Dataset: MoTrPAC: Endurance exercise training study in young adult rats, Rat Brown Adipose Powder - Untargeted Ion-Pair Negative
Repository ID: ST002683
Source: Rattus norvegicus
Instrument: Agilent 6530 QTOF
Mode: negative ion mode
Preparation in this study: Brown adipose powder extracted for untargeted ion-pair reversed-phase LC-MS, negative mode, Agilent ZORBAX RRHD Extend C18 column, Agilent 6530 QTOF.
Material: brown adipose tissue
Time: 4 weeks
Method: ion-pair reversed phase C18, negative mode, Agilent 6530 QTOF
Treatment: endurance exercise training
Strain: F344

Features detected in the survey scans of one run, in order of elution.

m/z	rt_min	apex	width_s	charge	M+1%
461.365	15.24	3.0e3	5	-	-
971.188	15.24	2.9e3	5	-	-
692.315	15.24	2.9e3	6	1	41
543.327	15.24	2.6e3	6	-	-
570.320	15.24	2.5e3	10	-	-
568.326	15.24	2.5e3	5	-	-
161.094	15.24	2.3e3	6	-	-
713.396	15.24	2.1e3	3	-	-
862.267	15.24	2.0e3	5	-	-
432.217	15.24	1.9e3	5	-	-
1141.145	15.24	1.8e3	4	-	-
838.268	15.25	9.0e3	5	-	-
687.383	15.25	8.6e3	4	1	33
585.305	15.25	7.8e3	7	-	-
923.246	15.25	5.3e3	5	-	-
713.351	15.25	4.1e3	4	-	-
1045.666	15.25	4.1e3	4	-	-
1008.224	15.25	3.8e3	4	-	-
544.284	15.25	3.8e3	18	1	48
469.284	15.25	3.7e3	6	-	-
1093.202	15.25	3.6e3	3	-	-
665.338	15.25	3.4e3	5	-	-
684.409	15.25	3.3e3	5	1	49
662.368	15.25	3.3e3	5	-	-
1104.680	15.25	2.5e3	3	-	-
398.328	15.25	2.3e3	5	-	-
464.341	15.25	2.0e3	4	-	-
946.353	15.25	2.0e3	3	-	-
973.626	15.27	7.1e3	5	-	-
481.331	15.27	6.2e3	4	-	-
1019.650	15.27	5.5e3	5	1	48
707.211	15.27	5.2e3	3	-	-
1163.645	15.27	4.2e3	4	1	73
460.283	15.27	3.7e3	5	-	-
792.189	15.27	3.0e3	3	-	-
1041.633	15.27	1.8e3	7	-	-
528.312	15.29	9.0e3	3	1	39
622.233	15.29	5.5e3	7	1	31
644.311	15.29	3.9e3	9	1	46
1117.566	15.29	3.7e3	5	1	58
1075.694	15.29	3.1e3	4	-	-
513.311	15.29	2.2e3	4	-	-
534.282	15.30	8.7e3	5	-	-
820.516	15.30	4.5e3	10	1	46
718.352	15.30	3.5e3	6	-	-
515.276	15.30	3.3e3	6	-	-
905.566	15.30	3.1e3	6	1	36
362.195	15.30	3.0e3	4	-	-
724.302	15.30	2.9e3	8	-	-
359.221	15.30	2.3e3	5	-	-
540.332	15.32	9.3e3	6	1	35
1134.657	15.32	8.5e3	5	1	57
1131.681	15.32	5.1e3	6	1	49
143.992	15.32	4.5e3	11	-	-
721.327	15.32	4.0e3	8	1	33
806.501	15.32	3.9e3	9	-	-
807.506	15.32	3.2e3	7	1	45
528.474	15.32	3.1e3	19	1	38
385.272	15.32	2.7e3	5	-	-
309.205	15.34	5.5e3	6	-	-
505.348	15.34	2.0e3	6	-	-
1063.677	15.34	1.9e3	5	1	75
472.233	15.35	9.9e3	6	1	31
1045.666	15.35	6.2e3	5	1	48
568.345	15.35	4.9e3	6	1	58
608.357	15.35	4.3e3	7	-	-
502.375	15.35	3.7e3	6	-	-
484.365	15.35	3.3e3	7	1	38
594.343	15.35	2.8e3	6	1	36
904.568	15.35	2.3e3	7	-	-
423.251	15.35	2.0e3	4	-	-
503.379	15.35	2.0e3	6	-	-
299.260	15.35	1.8e3	8	-	-
413.292	15.37	9.1e3	5	1	21
982.209	15.37	7.1e3	5	1	38
572.317	15.37	5.9e3	5	1	27
351.221	15.37	3.9e3	5	-	-
1067.186	15.37	3.4e3	5	-	-
1094.647	15.37	2.9e3	3	-	-
381.247	15.37	2.8e3	10	-	-
487.340	15.37	2.5e3	6	-	-
494.214	15.37	2.2e3	7	-	-
1093.612	15.37	2.0e3	9	-	-
570.334	15.37	1.9e3	18	-	-
1026.319	15.38	3.2e3	9	1	42
704.300	15.38	2.1e3	5	-	-
818.205	15.40	8.1e3	7	1	33
1143.582	15.40	6.4e3	5	1	53
481.308	15.40	3.7e3	6	-	-
283.264	15.40	3.5e3	43	-	-
598.371	15.40	1.9e3	11	-	-
662.367	15.42	6.7e3	6	1	33
979.577	15.42	6.6e3	5	1	50
541.291	15.42	5.6e3	5	1	31
903.182	15.42	5.2e3	7	1	29
645.276	15.42	3.9e3	4	1	37
1064.555	15.42	3.8e3	4	1	65
1075.693	15.42	2.6e3	6	1	62
1149.534	15.42	2.5e3	4	1	60
666.353	15.42	2.4e3	9	1	44
622.374	15.42	1.9e3	7	1	41
1104.686	15.43	9.7e3	5	1	65
1084.620	15.43	8.8e3	5	1	63
665.341	15.43	7.5e3	6	-	-
1163.648	15.43	5.2e3	8	1	64
609.355	15.43	4.4e3	6	1	42
1189.662	15.43	4.3e3	5	1	57
1169.597	15.43	4.1e3	5	1	66
435.253	15.43	3.4e3	6	-	-
506.327	15.43	3.2e3	7	-	-
566.349	15.43	2.8e3	5	-	-
630.378	15.43	2.6e3	8	-	-
606.380	15.43	2.5e3	6	-	-
613.288	15.43	2.4e3	4	-	-
633.353	15.45	4.8e3	5	1	34
988.159	15.45	3.6e3	8	1	30
1052.335	15.45	3.6e3	10	1	59
748.549	15.45	3.1e3	5	-	-
774.567	15.45	2.9e3	5	1	56
498.250	15.45	2.7e3	7	-	-
1073.136	15.45	2.4e3	7	-	-
1158.115	15.45	1.9e3	6	-	-
923.247	15.47	8.8e3	6	1	31
1008.224	15.47	5.2e3	6	1	48
1093.201	15.47	5.2e3	5	1	27
848.581	15.47	4.8e3	4	1	52
335.221	15.47	4.7e3	5	-	-
338.195	15.47	4.3e3	5	-	-
395.249	15.47	4.3e3	4	-	-
486.876	15.47	4.2e3	6	-	-
543.450	15.47	3.8e3	4	-	-
1178.179	15.47	3.3e3	5	-	-
1152.163	15.47	2.9e3	11	1	28
524.313	15.47	2.7e3	6	-	-
457.401	15.47	2.1e3	8	-	-
656.832	15.48	4.4e3	5	-	-
741.811	15.48	4.1e3	6	-	-
826.787	15.48	3.1e3	5	-	-
821.436	15.48	2.1e3	5	1	60
511.305	15.50	6.3e3	5	-	-
413.290	15.50	3.5e3	3	-	-
444.307	15.50	1.8e3	4	-	-
1120.667	15.52	6.5e3	5	1	61
439.274	15.52	2.8e3	6	-	-
1094.651	15.53	9.3e3	6	1	54
766.300	15.53	5.4e3	5	1	38
1179.628	15.53	4.1e3	6	1	52
763.325	15.53	3.8e3	5	1	35
640.348	15.53	2.8e3	9	1	37
1109.184	15.55	7.6e3	7	1	33
743.446	15.55	5.6e3	9	1	39
1058.592	15.55	5.3e3	4	-	-
518.286	15.55	4.1e3	5	1	29
1143.569	15.55	3.0e3	5	1	49
483.299	15.55	2.8e3	6	-	-
499.279	15.55	2.5e3	5	-	-
740.470	15.55	2.2e3	7	-	-
529.432	15.55	1.8e3	10	-	-
606.238	15.57	5.6e3	6	1	32
1194.161	15.57	4.5e3	8	1	39
925.539	15.57	3.7e3	6	-	-
1079.661	15.57	1.9e3	5	-	-
470.214	15.58	5.4e3	5	1	28
782.567	15.58	5.1e3	5	1	46
798.563	15.58	5.0e3	5	1	51
691.215	15.58	4.8e3	6	1	31
776.193	15.58	3.4e3	6	-	-
861.170	15.58	2.9e3	5	-	-
467.239	15.58	2.9e3	6	-	-
527.327	15.58	2.2e3	7	-	-
824.584	15.58	2.1e3	4	1	54
966.212	15.58	2.0e3	7	-	-
725.389	15.58	1.9e3	8	-	-
711.280	15.60	4.5e3	6	1	31
504.309	15.60	4.1e3	7	1	46
796.258	15.60	3.8e3	6	1	33
485.144	15.60	3.8e3	6	1	32
626.307	15.60	3.6e3	6	1	32
881.236	15.60	3.2e3	5	-	-
132.924	15.60	3.2e3	10	-	-
482.169	15.60	2.3e3	4	-	-
1067.186	15.60	1.9e3	14	-	-
466.294	15.62	9.7e3	5	-	-
609.351	15.62	7.8e3	6	1	42
737.487	15.62	6.3e3	5	1	34
606.377	15.62	4.6e3	5	1	32
594.343	15.62	4.0e3	5	-	-
358.296	15.62	2.8e3	4	-	-
708.395	15.62	2.6e3	7	1	68
982.207	15.62	2.4e3	14	-	-
812.582	15.62	2.2e3	6	-	-
558.259	15.62	1.9e3	5	-	-
631.259	15.63	5.5e3	6	-	-
716.238	15.63	4.7e3	6	-	-
801.215	15.63	4.4e3	4	1	82
475.246	15.63	3.2e3	5	-	-
886.193	15.63	2.6e3	5	-	-
520.312	15.63	2.6e3	6	-	-
546.287	15.63	2.5e3	9	-	-
971.169	15.63	2.3e3	4	-	-
